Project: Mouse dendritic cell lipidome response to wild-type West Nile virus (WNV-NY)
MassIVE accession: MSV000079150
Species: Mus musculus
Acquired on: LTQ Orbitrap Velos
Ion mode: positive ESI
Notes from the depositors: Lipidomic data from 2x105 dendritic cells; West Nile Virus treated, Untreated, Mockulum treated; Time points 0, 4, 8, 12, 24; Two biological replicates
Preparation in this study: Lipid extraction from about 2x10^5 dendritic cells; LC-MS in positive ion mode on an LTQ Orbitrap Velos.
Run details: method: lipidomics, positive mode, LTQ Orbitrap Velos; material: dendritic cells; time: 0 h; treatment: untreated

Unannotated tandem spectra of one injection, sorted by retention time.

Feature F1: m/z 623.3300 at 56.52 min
ion 117.0111: 42
ion 225.0695: 66
ion 226.0736: 32
ion 229.1010: 36
ion 239.0856: 44
ion 240.0884: 35
ion 338.1986: 29
ion 415.1831: 57
ion 416.1867: 100
ion 417.1547: 30

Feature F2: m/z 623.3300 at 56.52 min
ion 225.1571: 7
ion 239.1125: 8
ion 337.3356: 7
ion 338.2517: 6
ion 361.1341: 14
ion 415.2738: 30
ion 416.2385: 45
ion 417.2253: 100
ion 566.3730: 17
ion 567.3481: 27

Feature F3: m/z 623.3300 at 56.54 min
ion 225.0131: 7
ion 239.1365: 8
ion 337.2487: 8
ion 338.2734: 7
ion 361.1193: 12
ion 415.1627: 24
ion 416.1957: 42
ion 417.1823: 100
ion 566.3604: 17
ion 567.2946: 25

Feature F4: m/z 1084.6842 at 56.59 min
ion 742.3584: 16
ion 791.5303: 14
ion 840.9952: 20
ion 987.9934: 12
ion 988.6688: 23
ion 1011.8125: 20
ion 1028.8278: 23
ion 1037.0416: 13
ion 1067.5486: 100
ion 1068.3264: 23

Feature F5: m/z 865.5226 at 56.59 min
ion 181.0280: 5
ion 313.1234: 12
ion 369.1868: 14
ion 391.2288: 14
ion 487.1339: 3
ion 523.3245: 8
ion 543.1972: 46
ion 579.3879: 100
ion 599.2600: 78
ion 655.3229: 38

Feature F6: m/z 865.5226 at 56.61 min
ion 579.4318: 100
ion 580.1451: 4
ion 599.3132: 13
ion 655.3674: 22
ion 809.4999: 30

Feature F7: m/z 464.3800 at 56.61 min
ion 95.0864: 100
ion 97.1026: 57
ion 100.1124: 47
ion 109.1020: 56
ion 245.2033: 38
ion 316.1307: 36
ion 408.3552: 87
ion 418.4218: 48
ion 436.4290: 73
ion 446.4022: 37

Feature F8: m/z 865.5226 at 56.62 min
ion 579.4720: 100
ion 580.2006: 3
ion 599.3465: 12
ion 655.3999: 23
ion 809.5383: 29

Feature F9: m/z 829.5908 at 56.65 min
ion 184.0551: 9
ion 203.1374: 7
ion 219.1087: 100
ion 311.2537: 6
ion 770.5759: 3
ion 773.5204: 5
ion 794.7693: 4
ion 810.4294: 3
ion 811.7695: 13
ion 812.7313: 5

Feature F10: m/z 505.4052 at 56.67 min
ion 249.2548: 5
ion 335.4174: 4
ion 403.2191: 5
ion 407.8713: 4
ion 421.4169: 7
ion 433.4949: 8
ion 459.4018: 6
ion 473.5664: 13
ion 487.7080: 100
ion 488.3509: 55

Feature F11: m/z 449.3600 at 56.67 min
ion 141.1199: 94
ion 142.1235: 74
ion 143.1429: 19
ion 289.1041: 41
ion 290.1850: 92
ion 291.2162: 100
ion 307.1873: 6
ion 308.2032: 25
ion 309.2116: 38
ion 431.4532: 30

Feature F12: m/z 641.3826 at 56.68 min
ion 194.9902: 69
ion 267.3233: 54
ion 283.3309: 7
ion 340.0729: 31
ion 585.4763: 21
ion 605.6172: 7
ion 606.4454: 7
ion 622.8817: 16
ion 623.6270: 71
ion 624.4189: 100

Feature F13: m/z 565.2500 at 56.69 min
ion 271.2086: 12
ion 279.1176: 11
ion 281.2985: 38
ion 282.2823: 100
ion 299.3091: 93
ion 309.3298: 40
ion 310.3138: 90
ion 327.3405: 88
ion 509.1909: 22
ion 565.2466: 29

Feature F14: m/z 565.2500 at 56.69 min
ion 271.2121: 9
ion 281.2996: 62
ion 282.2768: 13
ion 299.3105: 19
ion 309.3617: 67
ion 310.3439: 13
ion 327.3698: 23
ion 335.1843: 16
ion 509.2832: 100
ion 547.6136: 26

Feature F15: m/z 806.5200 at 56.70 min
ion 125.0011: 2
ion 152.0083: 53
ion 184.0753: 32
ion 219.1766: 41
ion 241.1590: 33
ion 270.1859: 2
ion 370.1778: 89
ion 588.3474: 35
ion 806.5164: 100

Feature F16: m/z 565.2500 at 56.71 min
ion 271.2170: 8
ion 281.3090: 60
ion 282.2839: 13
ion 299.2944: 15
ion 309.3211: 64
ion 310.2777: 13
ion 327.3546: 21
ion 335.1641: 16
ion 509.2296: 100
ion 547.5792: 21

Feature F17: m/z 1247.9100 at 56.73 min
ion 747.7733: 9
ion 805.5413: 100
ion 806.5009: 17
ion 953.9027: 11
ion 969.7745: 12
ion 991.7838: 9
ion 1026.8411: 20
ion 1191.3398: 19
ion 1191.9521: 22
ion 1192.9508: 25

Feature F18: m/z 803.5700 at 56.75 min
ion 203.1469: 8
ion 204.1600: 5
ion 219.1836: 100
ion 220.1755: 81
ion 221.1858: 20
ion 562.3552: 4
ion 729.4362: 4
ion 730.4797: 14
ion 785.6727: 11
ion 786.6471: 40

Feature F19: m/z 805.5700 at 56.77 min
ion 116.9693: 12
ion 152.0083: 74
ion 184.0751: 27
ion 195.0378: 14
ion 219.1766: 71
ion 220.1794: 16
ion 221.1832: 8
ion 241.1588: 37
ion 370.1778: 100
ion 588.3467: 40

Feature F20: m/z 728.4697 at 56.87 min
ion 184.1792: 36
ion 339.4090: 34
ion 364.4343: 10
ion 390.3262: 100
ion 587.6168: 69
ion 669.5780: 7
ion 672.5670: 9
ion 693.7137: 22
ion 710.6567: 30
ion 711.5984: 35

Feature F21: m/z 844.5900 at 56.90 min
ion 563.3568: 3
ion 570.3005: 2
ion 620.2878: 3
ion 626.5328: 5
ion 732.5377: 26
ion 787.2981: 5
ion 788.5077: 100
ion 825.9882: 3
ion 826.8649: 4
ion 827.6234: 3

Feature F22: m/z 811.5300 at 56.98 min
ion 183.9884: 100
ion 184.9870: 6
ion 537.5854: 7
ion 590.4531: 6
ion 591.4113: 10
ion 592.4185: 19
ion 670.7748: 10
ion 792.8335: 7
ion 793.7615: 17
ion 794.7279: 13

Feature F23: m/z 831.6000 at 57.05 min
ion 203.1244: 15
ion 219.1898: 100
ion 220.1357: 79
ion 221.1446: 23
ion 395.3199: 9
ion 607.4765: 9
ion 612.5182: 14
ion 613.4993: 27
ion 771.5708: 14
ion 813.9055: 14

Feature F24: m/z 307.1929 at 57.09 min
ion 85.0860: 19
ion 99.1223: 8
ion 141.0965: 19
ion 143.0269: 7
ion 148.9923: 100
ion 167.0238: 29
ion 277.0842: 8
ion 289.1981: 25

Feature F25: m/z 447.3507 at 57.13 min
ion 85.0931: 26
ion 99.1141: 16
ion 141.1145: 72
ion 141.9195: 3
ion 148.9967: 6
ion 289.1315: 100
ion 307.2261: 34

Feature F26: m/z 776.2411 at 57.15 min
ion 137.1160: 7
ion 184.0751: 100
ion 191.1063: 7
ion 285.0125: 7
ion 355.0731: 30
ion 387.2948: 19
ion 409.9085: 7
ion 416.2361: 8
ion 592.9915: 9
ion 702.2684: 8

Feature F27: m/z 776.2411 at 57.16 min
ion 281.0169: 29
ion 355.1047: 31
ion 371.0806: 48
ion 387.2786: 32
ion 390.2812: 91
ion 429.0742: 37
ion 445.0963: 37
ion 503.1284: 81
ion 519.1598: 20
ion 741.2478: 100

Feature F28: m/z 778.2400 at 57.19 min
ion 371.1500: 19
ion 373.2603: 19
ion 390.3469: 22
ion 391.3752: 20
ion 431.1583: 19
ion 447.1826: 14
ion 503.1919: 13
ion 505.1993: 35
ion 637.6082: 24
ion 743.1233: 100

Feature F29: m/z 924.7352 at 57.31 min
ion 311.2677: 12
ion 602.6060: 14
ion 665.7198: 10
ion 688.6990: 11
ion 706.5116: 30
ion 828.7781: 12
ion 868.7515: 9
ion 888.7742: 19
ion 906.6877: 25
ion 924.7351: 100

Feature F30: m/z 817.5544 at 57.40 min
ion 203.1213: 6
ion 217.1138: 3
ion 219.1209: 86
ion 526.3027: 12
ion 576.2935: 40
ion 632.2944: 26
ion 688.3717: 33
ion 742.9700: 4
ion 744.4204: 100
ion 782.5516: 6

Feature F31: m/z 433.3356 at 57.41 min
ion 85.0619: 41
ion 127.0527: 52
ion 141.0507: 67
ion 148.9760: 31
ion 275.0842: 90
ion 289.0917: 100
ion 293.1021: 28
ion 307.2050: 25
ion 377.1098: 41
ion 415.3933: 39

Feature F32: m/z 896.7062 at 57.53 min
ion 636.5737: 49
ion 678.4761: 83
ion 730.8704: 29
ion 760.7271: 26
ion 811.6426: 36
ion 834.5101: 31
ion 840.5880: 57
ion 866.6172: 37
ion 878.8047: 100
ion 879.8461: 76

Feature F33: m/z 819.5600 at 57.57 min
ion 163.1131: 6
ion 164.1165: 4
ion 179.1104: 2
ion 184.0753: 54
ion 185.0787: 5
ion 219.1765: 100
ion 220.1800: 75
ion 221.1828: 17
ion 308.1271: 3

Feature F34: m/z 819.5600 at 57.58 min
ion 219.1387: 100
ion 220.1616: 78
ion 221.1706: 19
ion 633.4228: 13
ion 634.3376: 14
ion 689.4757: 21
ion 690.4609: 40
ion 744.7455: 12
ion 745.6837: 47
ion 746.6216: 99

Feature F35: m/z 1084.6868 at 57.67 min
ion 313.3476: 15
ion 609.7677: 18
ion 844.3104: 28
ion 967.9045: 16
ion 972.5768: 25
ion 1011.7495: 32
ion 1028.5939: 100
ion 1048.7662: 16
ion 1066.8420: 21
ion 1067.7362: 93

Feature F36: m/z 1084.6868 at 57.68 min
ion 862.9075: 10
ion 916.5321: 10
ion 952.0627: 12
ion 972.6680: 16
ion 1011.6677: 48
ion 1027.5925: 14
ion 1028.5659: 28
ion 1039.6272: 8
ion 1066.4825: 24
ion 1067.7664: 100

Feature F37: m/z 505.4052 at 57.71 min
ion 235.0388: 9
ion 240.2928: 13
ion 379.4477: 6
ion 431.4697: 9
ion 433.3998: 10
ion 459.4494: 8
ion 469.5194: 34
ion 487.4853: 99
ion 488.4045: 100
ion 489.4836: 14

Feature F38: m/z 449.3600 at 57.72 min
ion 99.0721: 25
ion 141.0873: 79
ion 142.0671: 65
ion 143.1236: 16
ion 289.1977: 47
ion 290.1602: 97
ion 291.1403: 100
ion 308.1856: 25
ion 309.1596: 24
ion 431.4557: 32

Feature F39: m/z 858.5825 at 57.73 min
ion 311.3839: 100
ion 598.7085: 74
ion 603.6295: 67
ion 752.3943: 51
ion 799.7137: 52
ion 801.7676: 62
ion 802.5428: 56
ion 840.2642: 76
ion 840.9283: 86
ion 841.7788: 49

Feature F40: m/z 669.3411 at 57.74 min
ion 295.2403: 92
ion 309.2278: 2
ion 339.9980: 36
ion 623.4777: 3
ion 624.4821: 5
ion 650.8573: 9
ion 651.7216: 22
ion 652.3741: 100

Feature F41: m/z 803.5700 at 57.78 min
ion 184.0750: 10
ion 189.2095: 4
ion 219.1765: 100
ion 220.1800: 79
ion 221.1841: 12
ion 279.9503: 4
ion 341.3283: 4
ion 443.6945: 5
ion 515.8570: 4
ion 644.0520: 4

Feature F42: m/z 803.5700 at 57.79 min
ion 203.1102: 6
ion 204.1647: 4
ion 219.1517: 100
ion 220.1591: 80
ion 221.1615: 21
ion 674.4845: 3
ion 729.5776: 6
ion 730.4716: 14
ion 785.7112: 17
ion 786.5884: 43

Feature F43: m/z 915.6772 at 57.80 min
ion 369.2920: 25
ion 433.3340: 16
ion 469.4473: 100
ion 473.4503: 16
ion 529.4359: 48
ion 583.3122: 10
ion 639.3884: 18
ion 709.5305: 79
ion 859.7015: 41
ion 898.2719: 10

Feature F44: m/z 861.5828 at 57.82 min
ion 97.0658: 6
ion 107.0502: 6
ion 135.0818: 6
ion 163.1133: 15
ion 184.0753: 21
ion 191.1449: 5
ion 205.1607: 21
ion 219.1765: 100
ion 334.1801: 10
ion 552.3495: 8

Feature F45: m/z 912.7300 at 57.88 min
ion 382.1763: 12
ion 478.8710: 12
ion 652.7428: 100
ion 653.3846: 11
ion 693.4219: 13
ion 721.7418: 13
ion 722.7146: 12
ion 789.5760: 16
ion 828.6149: 23
ion 895.7754: 12

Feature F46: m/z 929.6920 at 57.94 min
ion 287.0299: 17
ion 369.2993: 28
ion 370.1808: 22
ion 469.4833: 89
ion 483.5134: 100
ion 602.8267: 17
ion 735.6050: 48
ion 784.5398: 18
ion 785.5316: 64
ion 827.6233: 22

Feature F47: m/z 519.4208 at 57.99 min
ion 249.2640: 6
ion 281.2950: 8
ion 414.2674: 6
ion 447.4980: 11
ion 463.2399: 7
ion 473.4356: 7
ion 476.1289: 5
ion 491.2432: 5
ion 501.4592: 100
ion 502.3543: 10

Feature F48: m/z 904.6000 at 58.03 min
ion 283.3092: 100
ion 487.4769: 65
ion 488.5527: 81
ion 549.6042: 27
ion 591.6632: 32
ion 605.6416: 75
ion 623.4842: 26
ion 817.1082: 33
ion 886.7300: 42
ion 887.7527: 62

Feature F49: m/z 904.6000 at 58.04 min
ion 283.2722: 59
ion 284.0941: 68
ion 309.2030: 39
ion 486.4593: 60
ion 487.4205: 60
ion 488.4955: 45
ion 623.4999: 56
ion 848.5581: 46
ion 874.1505: 43
ion 887.4054: 100

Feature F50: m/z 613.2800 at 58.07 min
ion 95.0864: 14
ion 311.2965: 8
ion 340.0075: 15
ion 444.1842: 10
ion 445.1856: 8
ion 499.2482: 8
ion 500.2474: 60
ion 501.2513: 100
ion 556.3114: 15
ion 557.3138: 39

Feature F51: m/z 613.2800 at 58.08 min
ion 239.2300: 26
ion 311.3161: 4
ion 339.9537: 19
ion 500.3346: 9
ion 501.3015: 9
ion 555.3889: 12
ion 556.3569: 100
ion 557.3403: 81
ion 595.6115: 11
ion 596.2702: 64

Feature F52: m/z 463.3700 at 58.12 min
ion 141.1205: 24
ion 142.1579: 14
ion 290.1762: 18
ion 291.1717: 16
ion 305.2332: 26
ion 323.2603: 17
ion 351.1901: 39
ion 427.4637: 15
ion 445.4668: 100
ion 446.3411: 17

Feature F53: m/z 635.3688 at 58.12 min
ion 149.0378: 7
ion 161.0977: 13
ion 187.0537: 12
ion 225.0697: 46
ion 243.1171: 45
ion 253.1015: 50
ion 281.1331: 9
ion 337.1960: 17
ion 429.1997: 60
ion 635.3696: 100

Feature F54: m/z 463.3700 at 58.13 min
ion 141.0788: 26
ion 142.0569: 19
ion 290.1520: 17
ion 291.1758: 18
ion 304.2205: 18
ion 305.2239: 25
ion 308.1750: 14
ion 309.1653: 14
ion 351.1445: 42
ion 445.4353: 100

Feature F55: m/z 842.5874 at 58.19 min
ion 184.0752: 100
ion 219.1763: 9
ion 409.0927: 4
ion 449.0312: 5
ion 684.5616: 5
ion 700.8101: 5
ion 767.3722: 5
ion 787.3214: 7
ion 820.6820: 5
ion 824.3433: 15

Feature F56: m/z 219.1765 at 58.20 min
ion 121.1136: 31
ion 135.1091: 37
ion 140.9537: 55
ion 163.1946: 31
ion 167.0392: 9
ion 171.2003: 11
ion 174.1856: 15
ion 201.1263: 30
ion 203.1600: 100

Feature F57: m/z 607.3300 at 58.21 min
ion 241.0266: 36
ion 279.0994: 98
ion 280.0751: 100
ion 297.0829: 37
ion 298.0850: 38
ion 336.1685: 44
ion 494.2430: 76
ion 495.2116: 49
ion 550.3212: 83
ion 551.3062: 60

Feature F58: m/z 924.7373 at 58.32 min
ion 369.2924: 7
ion 488.3720: 25
ion 588.3907: 8
ion 602.4315: 8
ion 604.6157: 9
ion 706.4812: 100
ion 707.5375: 9
ion 810.6667: 11
ion 848.0121: 8
ion 864.9780: 6

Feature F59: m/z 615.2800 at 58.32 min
ion 239.2349: 25
ion 240.2667: 11
ion 341.0478: 5
ion 342.0946: 19
ion 349.0742: 5
ion 405.1503: 18
ion 559.4910: 6
ion 570.2916: 73
ion 597.5279: 17
ion 598.3152: 100

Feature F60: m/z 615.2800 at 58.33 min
ion 239.2355: 17
ion 340.1114: 5
ion 342.0722: 14
ion 405.2824: 13
ion 558.5244: 4
ion 559.4978: 5
ion 569.5084: 7
ion 570.3716: 56
ion 597.0199: 6
ion 598.2291: 100
